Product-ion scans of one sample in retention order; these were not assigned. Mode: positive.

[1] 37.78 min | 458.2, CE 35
peaks:
  - [229.0, 17]
  - [230.1, 18]
  - [343.2, 11]
  - [345.0, 91]
  - [412.2, 14]
  - [413.2, 16]
  - [414.2, 19]
  - [415.1, 28]
  - [422.1, 18]
  - [423.1, 20]
  - [430.1, 85]
  - [439.5, 31]
  - [440.1, 100]
  - [441.1, 49]

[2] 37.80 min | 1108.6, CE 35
peaks:
  - [627.3, 21]
  - [644.4, 56]
  - [763.6, 12]
  - [823.5, 14]
  - [882.4, 34]
  - [937.5, 21]
  - [994.2, 11]
  - [1046.1, 11]
  - [1072.3, 20]
  - [1073.5, 14]
  - [1080.3, 18]
  - [1089.8, 48]
  - [1090.7, 67]
  - [1091.6, 100]

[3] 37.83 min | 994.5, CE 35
peaks:
  - [879.8, 10]
  - [880.5, 12]
  - [881.6, 15]
  - [932.6, 12]
  - [948.6, 12]
  - [949.6, 11]
  - [950.6, 19]
  - [958.6, 20]
  - [959.7, 12]
  - [965.4, 10]
  - [966.6, 50]
  - [975.8, 61]
  - [976.6, 100]
  - [977.6, 67]

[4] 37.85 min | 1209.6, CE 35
peaks:
  - [701.4, 5]
  - [1108.5, 7]
  - [1146.9, 5]
  - [1147.9, 7]
  - [1148.8, 6]
  - [1163.6, 4]
  - [1165.0, 10]
  - [1165.8, 26]
  - [1173.5, 4]
  - [1174.5, 11]
  - [1178.4, 3]
  - [1181.5, 10]
  - [1191.6, 100]
  - [1192.7, 31]

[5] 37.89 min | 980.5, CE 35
peaks:
  - [606.4, 3]
  - [623.4, 38]
  - [821.6, 3]
  - [865.5, 100]
  - [915.5, 4]
  - [919.6, 3]
  - [936.6, 11]
  - [961.9, 7]
  - [962.7, 19]
  - [963.6, 34]

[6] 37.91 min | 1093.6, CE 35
peaks:
  - [623.4, 19]
  - [821.5, 3]
  - [865.5, 100]
  - [1049.7, 5]
  - [1075.0, 3]
  - [1075.7, 9]
  - [1076.6, 4]

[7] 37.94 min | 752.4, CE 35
peaks:
  - [321.1, 5]
  - [379.2, 5]
  - [422.2, 4]
  - [493.2, 7]
  - [623.4, 50]
  - [638.0, 4]
  - [690.4, 6]
  - [692.8, 4]
  - [708.5, 13]
  - [716.3, 10]
  - [717.3, 9]
  - [734.0, 30]
  - [734.6, 100]
  - [735.5, 20]

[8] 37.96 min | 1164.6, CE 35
peaks:
  - [623.4, 23]
  - [821.6, 5]
  - [847.5, 4]
  - [865.6, 100]
  - [980.7, 7]
  - [1120.8, 12]
  - [1129.7, 6]
  - [1145.8, 8]
  - [1146.6, 25]
  - [1147.6, 7]

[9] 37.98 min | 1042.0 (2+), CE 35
peaks:
  - [878.5, 44]
  - [896.4, 19]
  - [962.7, 20]
  - [989.2, 53]
  - [991.5, 30]
  - [997.8, 100]
  - [1024.3, 37]
  - [1025.2, 19]
  - [1092.5, 17]
  - [1120.6, 41]
  - [1205.5, 25]
  - [1548.6, 19]
  - [1695.9, 18]
  - [1808.8, 20]

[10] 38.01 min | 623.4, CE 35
peaks:
  - [237.2, 17]
  - [404.3, 14]
  - [422.3, 15]
  - [509.1, 23]
  - [529.0, 28]
  - [578.5, 16]
  - [579.4, 51]
  - [587.2, 31]
  - [588.4, 27]
  - [589.4, 19]
  - [603.0, 18]
  - [604.7, 86]
  - [605.5, 92]
  - [606.4, 100]

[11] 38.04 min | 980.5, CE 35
peaks:
  - [422.3, 3]
  - [493.5, 3]
  - [623.5, 42]
  - [821.5, 5]
  - [847.5, 5]
  - [865.5, 100]
  - [915.6, 5]
  - [918.3, 3]
  - [936.7, 16]
  - [944.3, 5]
  - [961.2, 3]
  - [961.8, 3]
  - [962.6, 26]
  - [963.7, 34]

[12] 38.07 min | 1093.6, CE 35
peaks:
  - [623.5, 19]
  - [865.5, 100]
  - [1028.6, 5]
  - [1049.7, 5]
  - [1057.9, 3]
  - [1074.7, 7]
  - [1075.6, 14]
  - [1076.8, 7]

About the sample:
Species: Homo sapiens
Acquired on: Thermo LTQ XL
Study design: In-gel proteomic characterization of pooled exercise-induced sweat to deepen coverage of the sweat protein content. Pooled sweat was separated on two SDS-PAGE gels with different loading (peptide-based vs protein-based), and gel slices were analysed.
Method: gel loaded with 175ug_Peptide
Fraction: gel slice 11
Treatment: exercise on treadmill
Material: sweat
Data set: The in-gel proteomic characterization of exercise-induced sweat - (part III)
